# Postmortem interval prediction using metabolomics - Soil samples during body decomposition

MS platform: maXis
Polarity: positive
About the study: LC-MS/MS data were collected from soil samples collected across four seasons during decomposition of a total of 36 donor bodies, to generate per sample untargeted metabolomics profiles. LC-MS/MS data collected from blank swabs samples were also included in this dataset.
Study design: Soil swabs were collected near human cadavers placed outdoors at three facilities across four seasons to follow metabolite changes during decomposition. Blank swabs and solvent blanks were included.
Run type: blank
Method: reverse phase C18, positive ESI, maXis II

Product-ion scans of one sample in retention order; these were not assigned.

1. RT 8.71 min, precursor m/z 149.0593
mz,intensity
148.065,9
148.084,9
148.955,6
149.028,28
149.060,100

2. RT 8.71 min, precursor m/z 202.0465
mz,intensity
87.030,10
202.050,100

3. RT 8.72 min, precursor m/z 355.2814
mz,intensity
235.128,16
311.185,6
311.324,5
321.331,12
353.001,14
353.103,13
355.283,100

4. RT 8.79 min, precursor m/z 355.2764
mz,intensity
198.181,10
221.946,4
225.132,9
240.069,11
308.130,17
308.877,9
312.973,16
353.289,10
355.280,100

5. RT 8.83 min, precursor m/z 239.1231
mz,intensity
99.076,22
117.093,25
163.071,100

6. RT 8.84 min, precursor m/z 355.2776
mz,intensity
189.128,13
190.906,9
222.042,8
283.140,7
315.003,10
326.027,9
331.311,6
353.179,14
353.243,6
355.282,100

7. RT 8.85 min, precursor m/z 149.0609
mz,intensity
105.037,55
149.060,100

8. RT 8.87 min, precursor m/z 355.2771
mz,intensity
189.152,48
304.919,66
353.083,100

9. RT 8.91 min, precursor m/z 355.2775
mz,intensity
98.060,15
169.039,14
173.066,10
222.045,15
255.251,11
335.185,7
353.077,10
353.219,9
355.282,100

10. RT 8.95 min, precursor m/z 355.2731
mz,intensity
222.053,2
237.034,6
279.201,10
351.173,3
353.092,12
353.228,11
353.265,9
355.278,100

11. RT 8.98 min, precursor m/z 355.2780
mz,intensity
184.867,100
233.067,83
285.914,57
339.338,91
353.368,98

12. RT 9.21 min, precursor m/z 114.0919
mz,intensity
114.065,21
114.090,100
114.271,4

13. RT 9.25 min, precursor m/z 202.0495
mz,intensity
130.951,14
132.973,8
151.077,7
156.094,6
174.054,18
202.047,100

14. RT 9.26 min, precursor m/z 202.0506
mz,intensity
125.071,100

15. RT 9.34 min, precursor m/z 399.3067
mz,intensity
163.074,20
199.129,14
234.092,13
338.124,11
361.227,13
393.396,4
397.330,12
399.305,100

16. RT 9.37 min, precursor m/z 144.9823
mz,intensity
85.076,13
103.959,8
121.967,44
144.981,100

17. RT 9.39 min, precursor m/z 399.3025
mz,intensity
165.095,11
199.071,9
256.018,3
337.106,15
339.128,7
352.130,7
357.010,7
397.219,11
397.283,6
397.352,3
397.425,8
399.303,100

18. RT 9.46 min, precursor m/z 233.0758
mz,intensity
84.037,7
190.900,7
214.151,5
231.129,7
233.076,100

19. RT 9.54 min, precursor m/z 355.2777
mz,intensity
295.080,90
333.311,100
353.266,98

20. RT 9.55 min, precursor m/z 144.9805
mz,intensity
103.950,14
121.967,37
126.101,14
128.068,12
144.984,100

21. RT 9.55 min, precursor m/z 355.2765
mz,intensity
284.051,18
293.042,11
294.194,19
353.173,7
353.328,15
355.277,100

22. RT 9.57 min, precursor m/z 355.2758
mz,intensity
277.227,6
288.948,9
295.188,8
311.169,13
322.219,19
353.201,5
353.239,13
355.276,100

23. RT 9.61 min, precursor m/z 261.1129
mz,intensity
261.069,15
261.110,100

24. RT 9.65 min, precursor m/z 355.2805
mz,intensity
100.071,95
217.040,35
241.114,86
310.278,70
311.158,77
338.326,100
353.108,81

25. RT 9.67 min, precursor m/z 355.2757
mz,intensity
222.057,68
255.131,100
285.840,30
353.192,82

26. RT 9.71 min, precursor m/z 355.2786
mz,intensity
180.120,24
205.082,11
355.278,100

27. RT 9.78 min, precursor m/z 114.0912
mz,intensity
114.057,15
114.092,100

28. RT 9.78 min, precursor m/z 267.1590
mz,intensity
191.107,80
196.167,100
209.120,30
251.088,58

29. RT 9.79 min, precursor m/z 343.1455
mz,intensity
91.056,15
105.037,35
163.073,100
163.955,6
164.086,27
209.118,16
217.074,19
296.151,10
320.955,15
341.064,23
341.207,21

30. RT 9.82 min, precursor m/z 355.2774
mz,intensity
163.072,9
222.001,14
239.139,13
353.177,10
355.280,100

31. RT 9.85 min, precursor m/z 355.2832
mz,intensity
355.196,16
355.284,100
355.640,4

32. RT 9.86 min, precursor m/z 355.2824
mz,intensity
149.137,17
195.141,9
230.146,13
353.238,9
353.276,15
355.283,100

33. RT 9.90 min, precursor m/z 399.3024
mz,intensity
82.936,20
175.127,15
190.902,20
197.181,16
216.116,6
270.148,11
331.209,11
336.958,17
337.041,13
337.089,40
340.108,9
341.216,3
395.737,5
397.289,15
397.337,7
399.307,100

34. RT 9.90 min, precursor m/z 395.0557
mz,intensity
95.084,27
119.086,5
225.081,18
251.117,15
275.116,10
275.259,19
313.154,12
326.992,9
336.994,7
337.032,26
337.097,100
338.096,32
338.181,13
339.106,13
339.996,4
377.306,18
378.285,17
393.222,13
393.297,11

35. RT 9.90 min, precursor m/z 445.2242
mz,intensity
87.952,23
107.962,15
132.106,18
177.027,10
177.151,4
179.031,10
179.069,18
181.017,10
226.969,4
233.031,13
233.069,24
244.211,3
280.854,14
287.093,12
315.096,35
333.112,14
333.139,12
389.160,24
406.340,11
443.334,55
445.229,100

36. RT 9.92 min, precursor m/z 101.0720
mz,intensity
91.095,2
101.072,100

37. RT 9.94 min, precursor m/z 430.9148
mz,intensity
90.978,14
158.967,18
173.161,10
226.906,18
226.952,100
227.963,8
228.939,7
294.832,6
294.932,19
362.925,7
363.287,6
365.075,10
365.121,10
365.152,12
365.178,8
416.235,11
428.309,14

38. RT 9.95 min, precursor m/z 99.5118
mz,intensity
99.510,100

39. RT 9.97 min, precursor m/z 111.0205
mz,intensity
86.972,18
87.004,71
88.004,13
90.013,14
90.947,13
92.928,8
97.005,29
98.963,19
99.013,100
100.010,41
101.008,24
107.939,14
109.021,41
111.018,16

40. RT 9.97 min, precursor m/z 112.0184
mz,intensity
88.001,28
88.954,18
90.953,22
92.949,30
97.007,25
100.013,100
101.009,30
106.037,35
106.934,30
106.961,31
108.952,21
109.024,44
110.014,56

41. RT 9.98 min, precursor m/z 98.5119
mz,intensity
87.010,47
88.002,100

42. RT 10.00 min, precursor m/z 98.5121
mz,intensity
78.002,68
87.004,100
87.982,54
89.945,54
92.949,70
